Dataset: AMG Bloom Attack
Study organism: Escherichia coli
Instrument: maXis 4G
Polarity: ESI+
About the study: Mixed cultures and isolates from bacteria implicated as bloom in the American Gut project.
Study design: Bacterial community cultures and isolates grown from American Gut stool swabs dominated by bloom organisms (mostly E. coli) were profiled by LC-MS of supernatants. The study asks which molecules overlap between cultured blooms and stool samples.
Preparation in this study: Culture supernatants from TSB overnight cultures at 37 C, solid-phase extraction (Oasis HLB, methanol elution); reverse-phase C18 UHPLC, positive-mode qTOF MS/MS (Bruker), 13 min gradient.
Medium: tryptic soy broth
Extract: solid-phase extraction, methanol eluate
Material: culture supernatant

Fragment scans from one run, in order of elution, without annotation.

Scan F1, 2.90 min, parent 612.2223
- [84.0262,6.2]
- [86.0781,16.1]
- [101.0488,6.8]
- [116.0456,10.2]
- [118.0617,5.3]
- [120.0544,17.5]
- [146.0424,6.4]
- [169.0943,6.7]
- [171.1112,20.3]
- [174.0284,100.0]
- [175.0308,8.2]
- [181.0601,5.6]
- [183.1103,8.7]
- [195.0705,9.7]
- [197.0865,15.3]
- [199.0665,15.9]
- [199.1017,42.4]
- [211.0999,6.7]
- [215.0941,6.0]
- [217.0893,16.1]
- [227.0558,24.1]
- [229.0706,8.2]
- [229.1058,15.3]
- [230.0637,16.6]
- [245.0629,52.8]
- [259.0990,30.2]
- [287.0885,75.9]
- [288.0899,10.9]
- [296.1353,8.0]
- [298.1479,12.0]
- [326.1105,6.1]
- [342.1087,12.8]
- [344.1098,46.7]
- [345.1191,6.6]
- [455.1680,13.4]
- [583.1988,27.1]

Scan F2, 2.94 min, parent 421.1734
- [116.0496,2.1]
- [136.0773,2.5]
- [151.0976,69.7]
- [152.1001,5.8]
- [179.0876,16.1]
- [207.0772,100.0]
- [208.0815,10.9]
- [215.1021,68.2]
- [216.1054,6.8]

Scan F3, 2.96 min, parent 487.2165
- [86.0829,8.2]
- [105.0533,11.5]
- [110.0542,4.0]
- [116.0526,4.3]
- [117.0399,7.0]
- [120.0605,7.7]
- [127.0660,4.1]
- [129.0478,6.3]
- [130.0456,4.2]
- [132.0597,62.5]
- [133.0643,8.3]
- [144.0589,3.3]
- [145.0690,4.0]
- [146.0743,6.7]
- [160.0519,3.6]
- [188.1140,72.2]
- [189.0741,4.2]
- [189.1169,8.3]
- [215.1057,100.0]
- [216.1091,8.5]
- [217.1057,5.6]
- [229.0964,18.4]
- [230.1037,4.1]
- [245.1268,34.4]
- [246.1266,4.0]
- [257.0895,4.3]
- [272.1190,3.8]
- [273.1187,58.6]
- [274.1241,11.3]
- [370.1573,5.1]
- [374.1512,54.2]
- [375.1514,11.2]
- [376.1499,3.1]
- [441.2193,4.4]
- [469.2079,4.6]
- [487.2175,68.7]

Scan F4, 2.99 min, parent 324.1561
- [97.0633,0.6]
- [109.0608,0.9]
- [120.0675,1.0]
- [121.0616,1.1]
- [123.0792,2.3]
- [136.0820,0.6]
- [137.0550,8.2]
- [138.0612,1.9]
- [149.0542,0.6]
- [150.0604,6.0]
- [151.0692,3.2]
- [151.1065,9.1]
- [152.0755,1.1]
- [152.1100,1.3]
- [164.0795,0.8]
- [167.1007,2.0]
- [178.0536,3.6]
- [179.0587,1.0]
- [179.0977,26.3]
- [180.1014,2.3]
- [181.1116,1.2]
- [194.1055,0.8]
- [207.0892,24.1]
- [208.0908,2.6]
- [244.1015,0.9]
- [278.1465,0.9]
- [295.1260,0.9]
- [324.1562,100.0]

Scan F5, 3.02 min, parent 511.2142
- [116.0619,2.5]
- [130.0546,26.7]
- [131.0587,3.1]
- [227.0995,41.4]
- [228.1031,7.6]
- [229.1364,21.7]
- [245.0971,2.8]
- [255.0925,100.0]
- [256.0946,15.5]
- [257.1018,2.2]
- [283.0857,43.1]
- [284.0873,7.8]
- [380.1295,5.8]

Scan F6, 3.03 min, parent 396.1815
- [84.0736,12.3]
- [86.0889,7.4]
- [116.0621,8.8]
- [126.0806,5.2]
- [136.0639,9.0]
- [138.0443,6.9]
- [138.0768,5.2]
- [140.0580,4.6]
- [154.0724,18.9]
- [154.1099,25.3]
- [155.0719,8.0]
- [155.1150,8.1]
- [156.0662,4.8]
- [182.1018,6.3]
- [185.0923,8.3]
- [194.1022,25.0]
- [195.0743,13.7]
- [195.1343,13.8]
- [211.1242,4.6]
- [212.1013,48.5]
- [213.1131,5.9]
- [223.1269,100.0]
- [224.1314,19.3]
- [229.1332,20.1]
- [233.1066,4.9]
- [236.1224,7.4]
- [251.1206,8.7]
- [269.1305,23.5]
- [279.0718,4.8]
- [279.1103,36.7]
- [280.1053,4.9]
- [325.1771,7.9]
- [351.1813,5.0]
- [353.1644,16.1]
- [394.1784,11.4]
- [396.1778,20.6]

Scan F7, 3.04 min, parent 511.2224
- [86.0911,3.6]
- [116.0613,3.1]
- [120.0733,2.3]
- [130.0557,26.4]
- [171.1375,2.5]
- [227.1030,48.7]
- [228.1063,5.8]
- [229.1385,23.3]
- [230.1474,2.5]
- [244.1114,2.6]
- [245.0955,7.3]
- [255.0966,100.0]
- [256.0998,13.6]
- [283.0883,47.2]
- [284.0931,8.7]
- [380.1327,6.4]

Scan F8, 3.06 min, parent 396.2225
- [84.0782,8.5]
- [86.0923,20.1]
- [116.0662,6.9]
- [120.0592,8.5]
- [121.0531,7.4]
- [126.0862,17.7]
- [144.0742,7.7]
- [154.0783,24.1]
- [154.1131,12.9]
- [166.0479,9.1]
- [168.0708,10.2]
- [183.1418,8.8]
- [185.0976,40.6]
- [186.0943,12.7]
- [195.0795,34.9]
- [196.0800,9.6]
- [212.1058,100.0]
- [213.1131,20.4]
- [220.1161,7.3]
- [223.0731,18.3]
- [223.1310,43.5]
- [224.1325,9.6]
- [229.1391,89.3]
- [230.1420,9.5]
- [270.1367,10.3]
- [279.1133,6.2]
- [280.1700,11.4]
- [284.1117,7.0]
- [285.0785,8.4]
- [325.1813,22.6]
- [350.1862,12.4]
- [351.1338,7.6]
- [353.1289,8.7]
- [353.1775,40.8]
- [354.1796,9.2]
- [394.2036,12.4]

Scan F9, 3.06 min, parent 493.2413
- [120.0753,2.5]
- [124.0690,9.4]
- [138.0487,4.8]
- [139.0500,2.4]
- [140.0646,3.4]
- [151.0507,2.3]
- [152.0618,4.0]
- [154.1152,8.6]
- [194.1077,100.0]
- [195.1093,9.0]
- [195.1391,2.1]
- [215.1267,11.7]
- [223.1326,54.6]
- [224.1370,8.6]
- [229.1419,5.0]
- [251.1256,8.5]
- [269.1359,11.3]
- [270.1393,4.5]
- [279.1198,75.6]
- [280.1239,10.3]
- [348.1731,20.3]
- [349.1819,4.6]
- [376.1687,27.4]
- [377.1700,3.9]
- [447.2375,13.2]
- [448.2422,3.6]
- [475.2277,4.3]
- [493.2394,16.0]

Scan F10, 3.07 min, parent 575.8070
- [86.0928,37.4]
- [98.0932,41.0]
- [101.0641,22.4]
- [110.0673,18.6]
- [116.0657,24.3]
- [117.0682,19.1]
- [120.0783,81.7]
- [126.0504,17.2]
- [150.0759,21.6]
- [151.0452,23.5]
- [183.1417,26.0]
- [195.1071,37.2]
- [197.1582,97.3]
- [198.1551,19.9]
- [199.0974,36.1]
- [217.1290,46.7]
- [225.1530,39.1]
- [227.1002,67.2]
- [229.1460,66.9]
- [230.1046,31.4]
- [230.1290,17.5]
- [245.1161,50.8]
- [247.1309,40.7]
- [251.1247,19.7]
- [251.1404,24.9]
- [292.1609,19.1]
- [326.2011,20.5]
- [342.1732,41.3]
- [344.1705,100.0]
- [345.1751,34.4]
- [365.2070,30.3]
- [405.1941,18.0]
- [455.2524,42.6]
- [456.2565,19.9]
- [472.2739,24.3]
- [474.7272,26.0]

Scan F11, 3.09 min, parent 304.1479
- [91.0526,4.5]
- [105.0677,3.7]
- [119.0707,6.6]
- [120.0726,4.2]
- [129.0625,5.5]
- [131.0692,4.3]
- [132.0797,8.4]
- [143.0654,5.0]
- [146.0917,6.6]
- [168.0756,4.6]
- [171.0641,22.3]
- [172.0698,5.0]
- [173.0568,4.9]
- [174.0894,3.7]
- [184.0730,5.1]
- [186.0890,4.0]
- [188.1393,19.4]
- [189.0814,4.8]
- [192.1007,5.6]
- [202.0827,8.6]
- [212.0650,4.8]
- [230.0327,3.9]
- [230.0766,100.0]
- [230.1409,3.9]
- [231.0798,6.0]
- [234.1420,20.3]
- [235.1469,4.8]
- [240.1300,9.7]
- [258.1443,5.2]
- [259.1482,7.4]
- [276.1473,4.2]
- [277.1521,4.0]
- [286.1373,53.0]
- [287.1424,11.5]
- [302.1549,4.3]
- [304.1479,41.5]

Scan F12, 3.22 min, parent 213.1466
- [83.0497,2.9]
- [86.0957,6.3]
- [87.1021,5.5]
- [99.0632,1.3]
- [105.0317,1.3]
- [121.0988,2.2]
- [123.0855,2.0]
- [125.9853,3.4]
- [135.1142,1.9]
- [137.1318,2.2]
- [154.0769,2.4]
- [155.0793,2.1]
- [155.1404,3.9]
- [167.0814,1.6]
- [169.9373,1.9]
- [176.0217,1.9]
- [184.1519,1.9]
- [185.1586,1.3]
- [190.0712,3.7]
- [195.1122,1.1]
- [198.0854,2.2]
- [209.7631,1.4]
- [211.1446,1.3]
- [213.1462,100.0]
